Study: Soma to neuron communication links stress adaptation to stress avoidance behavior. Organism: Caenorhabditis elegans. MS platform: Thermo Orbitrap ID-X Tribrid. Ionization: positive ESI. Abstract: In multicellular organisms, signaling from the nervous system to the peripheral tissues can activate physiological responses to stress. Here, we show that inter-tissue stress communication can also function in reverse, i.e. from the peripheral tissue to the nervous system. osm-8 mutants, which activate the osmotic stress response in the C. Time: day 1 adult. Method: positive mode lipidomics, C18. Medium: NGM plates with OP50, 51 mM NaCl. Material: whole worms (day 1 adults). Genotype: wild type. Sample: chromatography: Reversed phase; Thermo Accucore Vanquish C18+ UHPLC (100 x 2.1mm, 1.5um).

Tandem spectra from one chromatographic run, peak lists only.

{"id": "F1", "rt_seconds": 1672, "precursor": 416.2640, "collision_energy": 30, "mz_values": [88.1118,123.0796,119.0853,102.1279], "intensity_values": [100.0,47.5,42.0,38.4]}

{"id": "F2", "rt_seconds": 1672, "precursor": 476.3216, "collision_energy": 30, "mz_values": [88.1122,97.0646,99.0440,348.0020,59.0603], "intensity_values": [100.0,55.5,49.3,49.2,48.7]}

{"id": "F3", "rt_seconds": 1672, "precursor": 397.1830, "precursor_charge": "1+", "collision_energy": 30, "mz_values": [191.3214,62.8935], "intensity_values": [100.0,89.7]}

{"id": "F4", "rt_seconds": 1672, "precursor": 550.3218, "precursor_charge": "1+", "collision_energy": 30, "mz_values": [101.0598,58.2489,190.3187,229.2068,81.1074], "intensity_values": [100.0,88.0,84.5,83.5,83.1]}

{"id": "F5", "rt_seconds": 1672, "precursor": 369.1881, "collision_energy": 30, "mz_values": [235.9127,97.0651,228.2613,150.1795], "intensity_values": [100.0,90.4,90.2,85.4]}

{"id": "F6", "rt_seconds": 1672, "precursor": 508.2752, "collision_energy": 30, "mz_values": [88.1117,58.0260,97.0644,271.9247,325.9898], "intensity_values": [100.0,73.1,71.9,68.9,63.7]}

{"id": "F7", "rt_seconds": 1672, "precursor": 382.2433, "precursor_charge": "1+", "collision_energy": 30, "mz_values": [242.6047], "intensity_values": [100.0]}

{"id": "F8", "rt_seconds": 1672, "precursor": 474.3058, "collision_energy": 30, "mz_values": [59.0607,99.3424,301.4411,139.7570,85.4415,88.1354,134.4794,153.3181,137.9623,174.4960,95.3877], "intensity_values": [100.0,77.6,76.0,74.4,72.2,71.8,71.7,69.6,68.1,67.7,64.7]}

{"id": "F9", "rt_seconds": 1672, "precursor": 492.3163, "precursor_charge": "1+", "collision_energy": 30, "mz_values": [113.0589,59.0604,235.5018,463.1691,151.6839], "intensity_values": [100.0,97.5,90.4,85.0,75.0]}

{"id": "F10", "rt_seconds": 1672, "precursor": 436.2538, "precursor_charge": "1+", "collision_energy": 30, "mz_values": [99.0440,98.0632,85.0288,218.7837], "intensity_values": [100.0,73.6,72.8,68.2]}

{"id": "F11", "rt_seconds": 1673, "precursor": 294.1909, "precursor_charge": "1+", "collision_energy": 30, "mz_values": [71.7072,145.4710,140.5001,198.3022,131.1973], "intensity_values": [100.0,97.0,83.1,80.3,78.8]}

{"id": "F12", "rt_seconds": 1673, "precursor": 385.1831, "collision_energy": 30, "mz_values": [88.1118,137.0571,97.0648,169.8769,351.9776,200.0293], "intensity_values": [100.0,91.0,68.4,54.6,51.7,47.6]}

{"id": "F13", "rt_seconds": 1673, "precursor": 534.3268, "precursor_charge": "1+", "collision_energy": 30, "mz_values": [123.0787,59.0602,58.4168,231.0584,116.2856,85.4880], "intensity_values": [100.0,98.5,87.0,84.9,75.2,73.8]}

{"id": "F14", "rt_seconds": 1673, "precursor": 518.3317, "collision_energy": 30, "mz_values": [88.1120,126.9448,59.0604,64.0749], "intensity_values": [100.0,69.2,66.4,59.4]}

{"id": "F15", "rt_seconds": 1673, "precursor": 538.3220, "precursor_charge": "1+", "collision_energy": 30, "mz_values": [267.9825,99.0445,146.9635,64.9884,362.8767], "intensity_values": [100.0,98.1,89.9,82.7,80.7]}

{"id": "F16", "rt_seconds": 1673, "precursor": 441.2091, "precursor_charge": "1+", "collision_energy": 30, "mz_values": [397.3117,110.0376,296.1573,214.1273,85.0919], "intensity_values": [100.0,78.6,77.3,71.6,69.0]}

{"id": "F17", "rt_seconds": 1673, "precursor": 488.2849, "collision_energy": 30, "mz_values": [88.1119,316.3244,251.9261,75.9225,62.0677], "intensity_values": [100.0,70.6,70.4,62.1,57.4]}

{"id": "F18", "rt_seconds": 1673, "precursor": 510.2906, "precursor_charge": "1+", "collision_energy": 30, "mz_values": [199.2072,71.0354,139.9998,123.0980], "intensity_values": [100.0,99.4,98.5,93.4]}

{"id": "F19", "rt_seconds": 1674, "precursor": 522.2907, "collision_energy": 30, "mz_values": [88.1117,185.0210,101.0591,507.5205,487.4257], "intensity_values": [100.0,50.4,46.0,44.7,43.8]}

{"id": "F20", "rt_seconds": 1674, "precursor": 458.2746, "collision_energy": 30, "mz_values": [88.1124,102.1276,72.5170,164.6626,198.3805,52.2875], "intensity_values": [100.0,52.5,51.7,51.6,48.0,46.9]}

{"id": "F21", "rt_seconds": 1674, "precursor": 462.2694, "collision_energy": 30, "mz_values": [88.1119,115.0754,113.0592,123.0806,102.1274,97.0648,159.8534], "intensity_values": [100.0,62.9,59.3,58.3,56.3,55.7,45.4]}

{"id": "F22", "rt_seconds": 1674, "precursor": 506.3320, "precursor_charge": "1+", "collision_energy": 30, "mz_values": [88.1120,99.0440,97.0645,123.0804,368.1605], "intensity_values": [100.0,73.2,67.7,38.7,36.4]}

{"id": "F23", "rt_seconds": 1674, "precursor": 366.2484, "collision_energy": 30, "mz_values": [285.9561,96.0047], "intensity_values": [100.0,86.1]}

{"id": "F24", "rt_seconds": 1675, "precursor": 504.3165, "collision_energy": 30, "mz_values": [88.1118,97.0650,59.0603,234.8014], "intensity_values": [100.0,48.5,39.0,34.0]}

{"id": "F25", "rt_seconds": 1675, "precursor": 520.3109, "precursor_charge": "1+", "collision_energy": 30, "mz_values": [88.1118,99.0436,59.0603,76.0808], "intensity_values": [100.0,67.4,63.1,51.7]}

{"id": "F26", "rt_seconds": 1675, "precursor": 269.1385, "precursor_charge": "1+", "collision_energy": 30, "mz_values": [66.4177,66.6715,187.0286,94.1820,56.8588,51.4500,192.3912,90.1037], "intensity_values": [100.0,92.1,88.8,82.0,78.5,77.9,75.1,74.2]}

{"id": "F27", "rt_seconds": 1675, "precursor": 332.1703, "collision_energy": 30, "mz_values": [169.0860,123.0815,99.0441,93.9991,310.2154,129.9064,150.1707], "intensity_values": [100.0,52.2,45.6,44.0,40.3,37.3,34.1]}

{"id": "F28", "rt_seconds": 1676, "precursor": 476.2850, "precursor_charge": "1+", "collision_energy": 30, "mz_values": [88.1119,59.0604,97.0646,74.0966,113.0594,310.2687,102.1277], "intensity_values": [100.0,63.8,59.2,56.8,47.2,46.6,46.4]}

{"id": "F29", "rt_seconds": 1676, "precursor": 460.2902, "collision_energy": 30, "mz_values": [88.1121,102.1270,74.0963,119.0857,173.8542,59.0601,91.8730,58.9251,173.9321,266.1712,129.0891], "intensity_values": [100.0,57.4,53.8,52.7,50.6,49.6,46.0,42.2,41.8,39.6,38.9]}

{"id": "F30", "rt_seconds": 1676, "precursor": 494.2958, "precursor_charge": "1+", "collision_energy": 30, "mz_values": [99.0439,109.1011,271.8178,462.9304,192.0708,349.8466], "intensity_values": [100.0,70.5,70.1,67.8,67.7,61.8]}

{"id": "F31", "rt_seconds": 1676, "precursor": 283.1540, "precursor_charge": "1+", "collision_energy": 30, "mz_values": [104.9925,123.0809,283.1568,81.0105,74.9035], "intensity_values": [100.0,95.3,68.2,63.2,63.0]}

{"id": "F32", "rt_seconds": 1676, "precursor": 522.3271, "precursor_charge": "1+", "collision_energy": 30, "mz_values": [113.0588,125.4867,248.7626], "intensity_values": [100.0,77.2,71.6]}

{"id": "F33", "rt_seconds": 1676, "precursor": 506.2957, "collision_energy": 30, "mz_values": [88.1119,97.0646,99.0443,123.0806,87.9815], "intensity_values": [100.0,98.3,51.1,47.7,44.2]}

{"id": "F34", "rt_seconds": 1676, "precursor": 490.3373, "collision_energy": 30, "mz_values": [88.1119,59.0604,140.5825,95.0847,93.8043], "intensity_values": [100.0,63.6,35.9,32.3,29.4]}

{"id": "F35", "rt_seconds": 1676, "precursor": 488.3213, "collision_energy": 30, "mz_values": [88.1121,87.0534,417.4202,360.3209,82.9202], "intensity_values": [100.0,37.3,31.3,31.2,28.2]}

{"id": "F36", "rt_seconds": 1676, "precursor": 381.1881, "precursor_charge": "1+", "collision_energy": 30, "mz_values": [381.1843,245.6598,269.1453,225.5556,145.2939,51.2308], "intensity_values": [100.0,97.3,91.9,86.4,84.1,70.4]}

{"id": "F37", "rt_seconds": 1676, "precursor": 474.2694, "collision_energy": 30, "mz_values": [88.1119,64.3024,90.7605,322.9301,291.5735,191.4303,102.0183,70.4512], "intensity_values": [100.0,44.8,41.5,41.4,40.3,39.6,39.0,38.5]}

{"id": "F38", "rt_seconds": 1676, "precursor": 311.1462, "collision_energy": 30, "mz_values": [123.0807,311.1490,96.4664], "intensity_values": [100.0,99.5,80.4]}

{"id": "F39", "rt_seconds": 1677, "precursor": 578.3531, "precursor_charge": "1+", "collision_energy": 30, "mz_values": [396.7846,274.8351,97.0649,477.6624], "intensity_values": [100.0,94.8,91.5,90.8]}

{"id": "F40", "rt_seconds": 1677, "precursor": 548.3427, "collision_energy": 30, "mz_values": [88.1119,388.0176,466.7943,65.8811,492.8067,273.0520,291.0561], "intensity_values": [100.0,69.4,56.9,51.5,51.1,47.2,43.7]}

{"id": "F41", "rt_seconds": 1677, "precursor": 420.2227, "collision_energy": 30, "mz_values": [99.0442,97.0643,123.0802,157.1044,88.1117,113.0609], "intensity_values": [100.0,85.1,74.3,70.9,70.3,62.1]}

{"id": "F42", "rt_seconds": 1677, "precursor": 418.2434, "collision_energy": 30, "mz_values": [88.1120,74.0963,97.0645,178.2268,183.2210,84.8944,140.1075,68.9852,193.0687], "intensity_values": [100.0,62.3,51.4,40.7,33.3,31.7,31.4,31.1,30.8]}

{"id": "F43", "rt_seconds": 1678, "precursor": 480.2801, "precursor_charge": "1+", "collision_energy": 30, "mz_values": [76.3478,99.0435,240.4876,59.5376,64.7018,57.6545,100.1150,135.6081,52.5746,111.8155], "intensity_values": [100.0,91.3,91.2,87.7,87.5,84.9,84.7,81.2,80.4,76.9]}

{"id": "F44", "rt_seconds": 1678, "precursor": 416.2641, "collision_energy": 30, "mz_values": [88.1121,330.5212,235.0425,69.7953,59.6412,170.6554], "intensity_values": [100.0,43.9,43.9,39.6,35.3,34.8]}

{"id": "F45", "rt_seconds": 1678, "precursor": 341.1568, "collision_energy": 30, "mz_values": [341.1543,209.0798,119.6997,54.5545,185.3952,62.1668,85.9519], "intensity_values": [100.0,98.3,77.5,76.8,73.3,73.0,64.4]}

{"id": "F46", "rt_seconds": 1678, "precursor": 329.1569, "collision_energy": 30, "mz_values": [54.3331,58.6027,246.9775,88.9848], "intensity_values": [100.0,96.8,78.5,72.9]}

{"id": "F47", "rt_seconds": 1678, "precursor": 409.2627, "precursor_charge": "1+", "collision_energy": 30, "mz_values": [113.0588,335.7075,70.2153,167.7259,55.6443,291.3293], "intensity_values": [100.0,99.1,85.7,81.2,68.4,67.9]}

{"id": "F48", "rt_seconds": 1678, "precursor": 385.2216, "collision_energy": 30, "mz_values": [109.0648,97.0647,109.0980,88.1123,123.0420,124.0849,212.8252], "intensity_values": [100.0,86.5,81.7,80.7,71.6,67.3,65.7]}

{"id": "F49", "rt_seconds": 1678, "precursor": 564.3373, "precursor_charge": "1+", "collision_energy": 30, "mz_values": [88.1118,99.0448,114.4896,135.1859,98.5850], "intensity_values": [100.0,48.8,47.9,47.7,46.0]}

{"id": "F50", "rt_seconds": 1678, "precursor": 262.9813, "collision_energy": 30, "mz_values": [104.9918,209.9935,127.0745,250.9923], "intensity_values": [100.0,23.5,20.3,19.4]}

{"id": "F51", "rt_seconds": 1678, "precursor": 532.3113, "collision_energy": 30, "mz_values": [59.0602,88.1119,157.9175,468.6872,56.9928,68.0458], "intensity_values": [100.0,99.4,62.2,57.7,55.2,52.1]}
